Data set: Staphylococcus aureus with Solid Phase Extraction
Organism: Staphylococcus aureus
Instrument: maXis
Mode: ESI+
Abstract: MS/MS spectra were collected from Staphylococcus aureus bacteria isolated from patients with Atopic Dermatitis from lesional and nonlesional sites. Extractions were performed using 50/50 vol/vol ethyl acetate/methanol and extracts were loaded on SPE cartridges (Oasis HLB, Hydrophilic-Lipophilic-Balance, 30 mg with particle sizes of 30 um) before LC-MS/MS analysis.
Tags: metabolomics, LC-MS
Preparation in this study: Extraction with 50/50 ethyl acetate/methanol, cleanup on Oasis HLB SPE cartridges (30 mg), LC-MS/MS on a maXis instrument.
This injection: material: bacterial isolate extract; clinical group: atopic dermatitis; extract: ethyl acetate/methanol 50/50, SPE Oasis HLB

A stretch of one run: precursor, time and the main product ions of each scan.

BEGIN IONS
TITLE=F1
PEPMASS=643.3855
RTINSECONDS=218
116.0688 16
157.1306 13
183.1515 45
184.1584 11
211.1464 32
226.1209 10
245.1395 26
245.1871 9
246.1184 9
285.1450 11
295.1826 9
313.1506 8
326.2050 11
340.1843 11
342.0898 11
342.2304 26
358.1488 10
365.7087 11
408.8702 9
424.1647 13
452.2941 9
462.2209 10
484.2865 11
512.2838 16
514.3011 13
577.2561 9
641.2897 9
643.3873 100
END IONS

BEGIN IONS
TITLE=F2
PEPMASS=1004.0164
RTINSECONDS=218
227.9328 11
229.1544 9
345.1144 12
445.2130 14
454.2442 9
501.2339 9
502.7129 11
510.1855 12
538.8569 15
546.6603 16
549.2952 11
573.3054 12
621.3173 9
628.6458 19
635.3044 10
637.3344 9
638.2725 11
675.3550 9
691.1158 12
694.4352 12
762.3043 9
773.3170 12
879.2800 11
943.6669 14
943.9893 100
944.0505 22
944.6391 15
944.9988 18
END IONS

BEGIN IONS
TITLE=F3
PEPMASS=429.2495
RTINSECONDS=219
77.0302 14
86.1007 17
167.1548 12
171.0906 17
201.1219 13
227.1271 40
227.1569 16
235.1053 19
251.0510 13
298.1813 32
299.1010 17
300.1833 25
305.2299 22
310.2008 10
316.1611 22
360.0863 4
429.2495 100
END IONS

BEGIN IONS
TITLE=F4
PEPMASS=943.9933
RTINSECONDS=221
99.0457 12
187.1041 10
245.1338 5
252.1341 10
289.1265 7
295.1459 8
299.1138 6
313.1396 8
363.1672 5
365.0919 6
365.2262 6
423.1009 8
434.9625 4
450.1436 6
485.1646 6
486.9683 10
538.2565 6
542.2192 4
550.1644 5
552.3125 9
581.2374 5
588.2797 5
674.2897 7
722.3962 6
782.3466 4
795.8161 4
885.0439 5
943.9897 100
END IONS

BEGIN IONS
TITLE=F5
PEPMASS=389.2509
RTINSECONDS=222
188.0590 10
229.1523 12
259.1223 7
321.0953 11
389.2505 100
END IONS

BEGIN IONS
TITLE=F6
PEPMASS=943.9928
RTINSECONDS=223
183.1543 19
245.1136 23
246.1398 16
293.1737 9
304.8293 8
346.1799 8
364.1451 9
424.4160 22
469.0061 13
551.2820 9
556.2299 11
565.9614 14
582.2769 13
587.1401 17
645.2988 16
671.1085 15
707.0969 14
711.3189 15
712.1939 8
753.2889 9
755.7621 25
766.2010 8
775.2890 10
790.9762 9
824.2836 12
824.3611 12
852.2748 14
943.9865 100
END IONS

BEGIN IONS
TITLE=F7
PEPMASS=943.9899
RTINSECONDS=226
86.0943 8
99.0467 6
140.0703 11
187.1108 6
245.1079 6
252.1665 6
285.1340 12
306.0859 7
309.1619 7
309.2007 12
327.9446 11
344.1796 10
396.1812 8
424.3238 7
424.4637 8
428.1419 6
445.1730 7
518.9004 6
565.9775 6
707.3731 6
715.3899 6
728.3243 7
789.9979 7
841.9377 6
865.4498 6
890.4451 6
941.4278 7
943.9929 100
END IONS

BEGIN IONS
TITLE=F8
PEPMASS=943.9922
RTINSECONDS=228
208.9607 6
216.8713 9
273.9229 11
277.0883 8
340.1630 8
342.1815 8
344.2020 9
348.8994 11
441.2532 8
453.2197 5
453.2566 6
473.1584 9
477.2431 5
494.3146 6
498.1401 6
551.2950 6
657.9535 9
659.1912 6
678.9671 9
721.0936 8
752.3521 5
786.4136 8
794.4415 7
805.0081 8
839.4897 7
875.3408 6
898.4767 9
943.9918 100
END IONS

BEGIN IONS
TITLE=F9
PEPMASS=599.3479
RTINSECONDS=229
132.1021 6
165.1086 5
197.1180 5
215.1180 5
226.0601 4
230.1108 17
231.1130 6
245.1285 7
248.1350 5
279.1707 11
296.1887 9
306.1136 4
309.1536 8
327.2048 5
342.1743 11
343.1837 4
376.2189 16
377.2197 10
395.2535 5
409.2169 5
428.2156 5
456.2774 5
473.2738 100
474.2731 33
475.2799 10
496.3372 6
533.7987 5
572.3311 11
END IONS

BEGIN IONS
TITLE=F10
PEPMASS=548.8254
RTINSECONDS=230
120.0845 13
127.0422 13
140.0675 15
169.1378 11
175.9898 10
195.1079 16
205.1298 12
228.1297 13
230.1136 18
241.9720 12
279.9499 11
285.1216 10
288.1435 18
296.2032 11
325.1073 10
329.1684 10
360.2032 10
361.2017 13
376.2232 14
395.2671 14
408.1828 14
409.1982 12
424.2493 12
427.2283 14
473.2741 100
474.2785 23
480.2900 10
543.9639 11
END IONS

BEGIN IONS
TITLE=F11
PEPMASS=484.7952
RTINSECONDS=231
86.0965 34
132.1016 100
169.1319 15
171.1125 9
197.1298 20
199.1056 16
199.1435 6
217.1352 10
252.1646 5
257.1233 5
279.1713 24
280.1685 8
296.2000 16
297.1841 8
298.1768 32
299.1752 13
342.1890 5
345.7162 25
346.2132 11
376.2185 6
395.2649 10
397.2465 33
468.3032 8
468.3440 6
469.3283 8
473.2780 40
474.2760 26
475.7953 9
END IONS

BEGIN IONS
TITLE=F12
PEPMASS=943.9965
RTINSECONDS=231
190.0559 9
191.1027 11
217.0817 14
245.1266 6
253.1050 9
274.0895 11
284.1376 7
313.9447 9
330.2218 6
375.1701 7
376.1372 13
382.2049 14
391.2354 8
447.1869 9
466.1879 6
466.2406 8
468.1722 8
476.2387 9
521.5894 10
543.2224 10
601.1296 8
645.7916 9
803.7550 7
820.5000 9
838.1658 10
884.0822 7
912.4094 6
943.9925 100
END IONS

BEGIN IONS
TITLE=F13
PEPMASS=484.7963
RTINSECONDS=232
86.0949 15
126.0504 6
132.1021 100
169.1339 10
181.1074 9
195.1131 5
197.1317 19
199.1096 9
217.1345 9
236.1389 17
278.1522 5
279.1569 7
280.1641 11
296.1921 12
298.1765 24
299.1775 6
342.1744 16
343.1806 6
345.7081 20
346.2205 8
369.2187 5
376.2155 15
379.2379 9
397.2466 41
473.2785 37
474.2858 5
478.3006 5
482.9500 5
END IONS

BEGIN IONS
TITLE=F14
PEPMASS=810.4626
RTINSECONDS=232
98.0642 3
183.1107 3
200.1382 3
228.1338 5
263.1409 21
264.1378 4
265.1555 4
268.2000 4
294.1766 3
306.1251 3
308.1884 6
309.2010 3
350.8474 3
360.1917 100
361.1888 22
376.1605 3
404.7218 5
409.2791 3
426.2755 4
440.2638 5
480.1507 3
508.3102 3
520.2618 3
610.3660 3
621.3828 3
630.3810 4
736.4021 4
755.3235 4
END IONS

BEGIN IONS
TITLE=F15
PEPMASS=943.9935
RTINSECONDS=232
271.0636 11
279.9781 7
333.1836 12
342.1571 6
342.1919 6
344.1754 11
346.3868 12
359.1526 11
361.1939 11
396.0609 8
398.0840 9
404.2322 6
459.2459 8
503.2100 7
545.9529 8
608.3220 9
632.3200 7
665.7527 8
715.6520 6
748.0208 7
757.9076 6
798.4172 12
853.4344 6
860.1600 8
900.8835 12
934.5436 8
940.9747 12
943.9796 100
END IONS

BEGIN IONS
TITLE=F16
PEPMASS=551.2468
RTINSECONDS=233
95.0120 17
115.9598 21
133.9667 15
194.9824 17
200.1344 39
243.9457 16
246.9212 18
253.1633 17
259.1068 14
261.1239 21
266.1545 17
287.0746 14
290.1510 25
291.1468 20
306.0904 15
321.9458 21
324.0836 15
326.2168 16
350.9058 21
375.9754 15
411.2357 14
420.1706 15
432.2405 17
473.2731 17
512.7953 16
533.2271 31
535.2791 17
551.2424 100
END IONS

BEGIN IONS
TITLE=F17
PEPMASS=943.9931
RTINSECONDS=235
173.1261 10
212.0997 8
230.1196 12
245.1106 8
267.1305 8
292.0988 7
313.1908 7
316.0932 6
340.1585 6
361.2043 10
406.2032 7
408.2040 6
442.1488 6
443.2423 7
463.2151 10
527.2689 10
548.7086 11
559.2581 9
585.3636 9
596.2044 7
609.3649 8
613.7551 9
733.2331 6
753.8799 7
771.3348 6
802.3973 11
839.4675 5
943.9972 100
END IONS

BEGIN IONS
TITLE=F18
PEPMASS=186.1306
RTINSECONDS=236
127.0899 6
163.0943 18
163.1182 100
181.1197 18
186.1304 46
END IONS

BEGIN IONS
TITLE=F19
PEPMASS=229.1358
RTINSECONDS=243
109.0969 23
116.9817 30
175.0792 39
187.1740 8
199.0838 15
210.1534 37
212.1603 15
214.1183 100
215.1135 33
END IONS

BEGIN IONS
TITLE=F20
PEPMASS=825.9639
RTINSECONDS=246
247.9338 8
248.1302 9
258.9878 7
263.1506 5
278.1574 6
284.9176 6
300.9352 6
329.0532 7
337.8852 8
339.8880 7
344.9412 5
360.9435 6
376.9059 6
418.9142 6
426.9221 6
447.9144 7
449.2109 6
509.2826 12
559.9973 7
562.7949 7
577.2078 8
581.9130 8
582.9238 6
583.9373 10
693.9377 16
739.2875 6
803.4576 7
825.9693 100
END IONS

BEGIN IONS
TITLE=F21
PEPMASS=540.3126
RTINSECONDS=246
132.0995 47
133.1031 17
183.1563 15
196.1182 20
197.1247 37
198.1334 23
217.1440 16
223.1221 19
229.9261 15
245.1323 17
246.1177 17
279.1769 28
292.1375 25
296.2001 34
310.1382 40
311.1498 15
342.1883 47
343.1772 18
376.2222 29
382.1958 15
395.2694 35
409.1995 35
473.2825 100
474.2638 21
475.3089 28
480.2770 23
480.4914 17
508.2729 79
END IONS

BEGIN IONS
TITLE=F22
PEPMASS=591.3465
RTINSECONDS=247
183.1096 17
183.1436 7
194.9810 8
200.1350 48
201.1396 20
211.1422 13
228.1319 12
233.1309 10
234.1352 8
266.1511 8
268.1540 8
278.1909 100
279.1922 11
285.0896 7
307.1328 12
312.1660 10
339.9352 13
342.1832 10
382.1829 16
410.1822 8
421.1703 8
430.7697 9
436.8624 8
447.2026 9
518.2958 7
524.8840 10
560.2663 11
571.8533 8
END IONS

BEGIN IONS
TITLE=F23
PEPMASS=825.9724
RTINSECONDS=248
117.0723 7
183.1544 7
227.9550 6
235.1152 5
236.9608 6
245.8879 10
246.9056 5
247.8731 6
247.8987 5
255.9174 8
274.9319 7
285.1411 5
287.8752 5
311.9517 6
321.9200 7
333.9108 5
343.1820 5
382.2087 6
385.8944 6
431.9477 6
469.9305 6
489.9378 5
501.0859 5
543.9961 6
582.9265 8
819.9404 6
821.4781 10
825.9708 100
END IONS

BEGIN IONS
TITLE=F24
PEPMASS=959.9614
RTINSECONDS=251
225.0290 17
298.1387 21
339.2179 19
341.1935 19
424.4789 39
425.2515 27
465.8869 20
467.3158 22
518.0628 24
525.8536 21
551.2836 18
566.1022 16
589.2748 16
635.9572 16
643.6427 16
686.6647 22
753.9309 22
806.2842 18
839.4311 22
845.3174 20
882.9069 27
896.9525 16
901.8926 22
940.8049 16
940.9935 16
957.9754 100
958.0443 25
959.9509 55
END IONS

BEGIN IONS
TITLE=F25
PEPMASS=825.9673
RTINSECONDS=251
145.9899 6
155.0715 6
193.9446 6
244.8789 6
247.1207 6
247.8910 12
266.8874 5
317.8825 8
326.9068 5
335.8052 6
335.9124 5
361.9382 6
365.1673 5
396.4275 7
408.9245 7
439.1232 6
469.9323 8
471.8297 6
498.8114 6
506.2648 5
507.2622 9
576.2717 5
580.9306 6
581.9256 17
618.3435 6
621.1935 7
693.9360 17
825.9750 100
END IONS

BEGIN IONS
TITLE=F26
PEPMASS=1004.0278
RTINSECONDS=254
244.1240 9
271.1077 7
313.1248 7
331.1053 6
383.8427 5
409.2339 7
413.6866 8
491.2220 13
493.0138 10
543.1450 7
646.1089 8
683.2894 5
723.4434 5
745.4028 7
766.2210 10
788.1703 10
831.0129 7
921.9949 7
923.0269 8
943.9251 20
943.9927 100
944.9210 6
944.9780 16
945.1035 9
945.9985 13
962.0861 5
983.8599 7
986.4909 9
END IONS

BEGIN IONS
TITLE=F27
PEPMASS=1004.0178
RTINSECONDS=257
217.0850 4
226.1139 7
331.1706 10
473.2151 12
473.2821 5
476.9296 10
492.3653 7
535.8366 8
565.8417 4
627.0076 6
629.3773 6
630.2983 9
652.7314 5
768.6760 7
827.4323 4
878.4396 11
880.7571 9
943.9252 23
943.9965 100
944.9946 19
945.9142 9
945.9879 7
946.4611 6
956.9792 7
961.2545 4
976.4999 11
986.0125 7
1001.4557 4
END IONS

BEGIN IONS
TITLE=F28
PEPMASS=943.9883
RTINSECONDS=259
230.1169 10
242.1306 18
326.1936 10
346.1882 14
362.9429 10
363.9709 18
378.7538 9
381.1607 16
384.1541 11
396.9498 10
397.8854 13
430.1924 12
439.2008 14
473.1062 18
505.1423 12
545.9721 8
554.9242 10
565.2438 8
622.9661 9
722.3446 14
734.4955 10
789.9758 11
797.3821 10
799.4185 11
834.4979 10
886.4228 11
904.1569 8
943.9931 100
END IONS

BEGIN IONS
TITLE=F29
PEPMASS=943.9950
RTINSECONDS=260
303.8852 2
308.2023 12
326.9787 10
395.2755 4
446.8825 5
556.3455 6
572.2742 6
575.3399 8
587.9563 5
602.2684 9
622.0034 6
632.6750 6
662.3436 8
734.9255 10
739.8267 5
790.0030 6
927.3184 8
933.5435 2
943.9930 100
END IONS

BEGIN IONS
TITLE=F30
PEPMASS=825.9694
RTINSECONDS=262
194.9452 6
206.9563 7
245.8910 6
247.8839 7
261.9044 6
263.9020 12
265.9066 6
266.8864 7
336.8993 8
337.8988 7
353.9409 6
357.8262 5
357.9105 6
380.8753 6
382.1638 6
382.2447 6
449.8315 6
469.9364 7
473.2565 7
474.5164 9
497.9711 5
511.1515 5
561.9111 11
581.9178 15
583.8918 6
628.6794 9
693.9356 12
825.9629 100
END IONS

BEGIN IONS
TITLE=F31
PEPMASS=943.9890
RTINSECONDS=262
167.0465 9
231.1207 6
236.9222 8
256.1104 11
370.1059 14
370.1422 10
425.2729 7
473.2741 6
583.3179 10
674.2631 6
719.3090 5
726.8774 8
737.4017 6
845.9772 6
853.3661 3
864.9998 3
881.9853 6
927.0504 7
943.9890 100
END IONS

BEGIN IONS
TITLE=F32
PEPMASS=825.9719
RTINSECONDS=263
133.0221 4
176.9759 4
200.1401 4
203.0479 5
244.1303 6
253.9452 4
263.9060 5
264.8945 4
274.1114 5
283.9130 4
321.9773 5
339.9350 4
427.9322 4
449.8941 6
457.1804 4
465.9635 4
473.5609 4
477.9700 5
488.9178 5
503.0313 6
581.9401 10
583.9408 7
693.9338 4
695.9305 6
718.9977 4
789.9862 7
824.3717 4
825.9692 100
END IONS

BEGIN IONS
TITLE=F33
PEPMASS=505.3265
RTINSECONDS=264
230.0428 10
271.0348 9
284.1634 3
290.9089 10
320.0488 8
380.1423 8
458.0077 11
466.8046 6
497.7986 7
505.3320 100
END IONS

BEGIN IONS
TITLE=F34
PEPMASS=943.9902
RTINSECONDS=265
75.0399 4
83.0232 13
162.0939 5
205.0501 5
279.0390 6
293.1618 6
557.7664 6
613.2600 1
649.3453 6
657.9876 5
667.1185 4
700.2207 7
724.9050 5
748.1534 4
768.9871 3
787.8350 3
844.5157 5
852.8318 8
855.4744 4
877.0107 3
887.0241 4
916.4918 5
943.9914 100
END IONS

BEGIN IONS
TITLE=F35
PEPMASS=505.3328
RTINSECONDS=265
113.1083 8
235.1717 7
246.1115 16
261.1408 2
387.0193 6
422.8897 8
463.0013 9
505.3356 100
END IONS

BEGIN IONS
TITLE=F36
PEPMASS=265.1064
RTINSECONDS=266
128.9509 8
207.0957 2
225.0588 13
248.1685 5
248.9644 6
265.1063 100
END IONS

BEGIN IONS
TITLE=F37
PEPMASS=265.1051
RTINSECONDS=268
172.9725 4
221.9681 2
265.1034 100
END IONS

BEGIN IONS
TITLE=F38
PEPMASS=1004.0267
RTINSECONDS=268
155.0712 10
199.0614 10
231.1176 10
337.1626 10
342.9010 11
377.0857 10
379.8489 7
405.1951 4
414.9283 8
424.4713 14
453.2319 7
456.9106 7
629.9390 8
698.8704 11
790.6222 8
792.0174 6
815.0132 5
859.7123 7
878.1489 4
878.8348 6
902.9869 7
930.6339 13
943.8129 6
943.9855 100
944.9714 15
945.0037 14
946.4617 3
END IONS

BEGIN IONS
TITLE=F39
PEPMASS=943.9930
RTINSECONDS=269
166.0278 10
233.1494 10
260.0954 11
262.8910 5
313.1304 4
393.0744 6
431.1487 6
499.5472 5
514.2808 6
565.9673 2
612.9827 5
659.8706 9
694.6864 5
758.6604 3
790.9481 6
828.9622 3
902.0114 5
941.4621 15
943.9914 100
END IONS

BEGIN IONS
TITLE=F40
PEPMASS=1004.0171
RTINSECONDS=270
151.0718 13
173.0828 12
250.1124 6
278.1444 7
342.1698 12
368.9642 10
389.3292 4
467.1518 10
519.1247 8
534.3550 11
576.9039 5
610.3553 10
644.7762 10
655.9839 11
705.3018 11
775.0706 6
839.0286 14
849.0274 4
867.9528 10
886.4038 4
931.3773 5
943.7619 6
943.8798 9
943.9882 100
944.2845 3
944.9986 22
END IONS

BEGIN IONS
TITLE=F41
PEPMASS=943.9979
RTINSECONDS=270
269.1225 4
276.3127 2
289.9063 12
326.1675 5
344.1844 5
375.2056 4
388.1264 3
389.1783 5
394.8458 7
423.0190 4
442.4798 3
445.0434 4
448.7214 3
458.0907 4
472.2675 8
535.1780 2
567.2433 2
627.1440 7
665.0876 4
687.0199 5
700.9687 5
751.2637 5
762.7836 2
778.0248 2
804.4150 4
809.9811 7
844.9030 2
944.0019 100
END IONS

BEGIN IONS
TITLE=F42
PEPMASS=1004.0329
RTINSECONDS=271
204.0840 19
231.1185 16
243.0958 16
244.1262 20
359.1225 22
505.9984 5
531.0334 10
598.8575 14
651.3052 12
677.3507 7
943.9971 100
945.0159 44
984.1344 10
END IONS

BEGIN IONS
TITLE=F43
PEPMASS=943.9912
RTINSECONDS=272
318.1519 7
341.1996 8
400.7432 7
421.0424 8
445.7735 5
473.2695 7
489.8260 5
530.7595 6
565.9544 9
688.9653 8
902.0071 9
928.6380 5
941.9556 7
943.9952 100
END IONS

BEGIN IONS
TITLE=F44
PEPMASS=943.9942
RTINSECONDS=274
162.9538 18
256.1607 16
305.0485 20
324.7689 15
342.1767 5
415.1404 10
546.9434 9
581.6923 16
605.6049 3
626.1415 12
661.0447 15
685.3509 9
739.8414 16
769.2285 10
895.0801 4
941.4643 10
943.9918 100
END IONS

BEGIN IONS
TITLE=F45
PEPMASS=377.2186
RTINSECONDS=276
149.0141 8
311.1946 7
312.9672 7
314.2046 7
315.1547 5
318.3170 5
319.2269 5
324.9934 11
329.2444 9
335.1630 7
336.8675 6
340.9962 4
354.1992 6
375.1718 9
375.2430 5
377.2173 100
END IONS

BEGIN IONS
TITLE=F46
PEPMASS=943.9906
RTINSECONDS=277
181.0881 10
218.2754 4
281.1010 6
423.1312 8
438.9822 5
440.3605 6
453.2208 13
473.2310 12
480.7855 7
528.2396 6
602.0125 6
617.9982 3
626.9880 6
677.3867 4
744.7402 7
768.3773 3
809.9498 5
887.1669 3
907.3136 11
924.2888 4
941.9832 4
942.3992 3
943.9980 100
END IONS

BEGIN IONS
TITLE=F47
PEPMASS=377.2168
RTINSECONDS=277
151.1479 7
175.0793 3
177.0905 7
337.2058 7
341.1457 6
357.1955 4
375.2044 6
377.2195 100
END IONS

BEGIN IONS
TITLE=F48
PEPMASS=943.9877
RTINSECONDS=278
303.2924 21
319.1704 42
332.0694 56
358.0237 64
364.1632 79
440.8789 100
697.8120 28
705.6519 22
778.9398 50
859.1815 49
880.8051 47
882.9818 26
908.1454 35
910.4243 53
940.5587 33
941.4102 38
END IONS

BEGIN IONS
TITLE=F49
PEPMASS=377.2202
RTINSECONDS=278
209.1642 8
232.9774 7
264.1032 6
282.9034 6
331.2109 8
335.1716 5
341.1450 5
351.9812 9
355.2139 9
377.2215 100
END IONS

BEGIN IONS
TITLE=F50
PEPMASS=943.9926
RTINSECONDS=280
112.0525 7
129.1012 5
283.0085 4
314.2046 5
331.0706 4
358.2303 4
392.8690 6
405.1005 3
441.3860 5
537.1451 6
740.9153 4
833.0729 3
849.6110 3
867.5040 4
885.8684 6
903.0502 3
943.9915 100
END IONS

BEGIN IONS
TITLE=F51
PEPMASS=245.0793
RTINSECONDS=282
142.9428 67
179.9903 63
185.9918 100
199.2335 50
END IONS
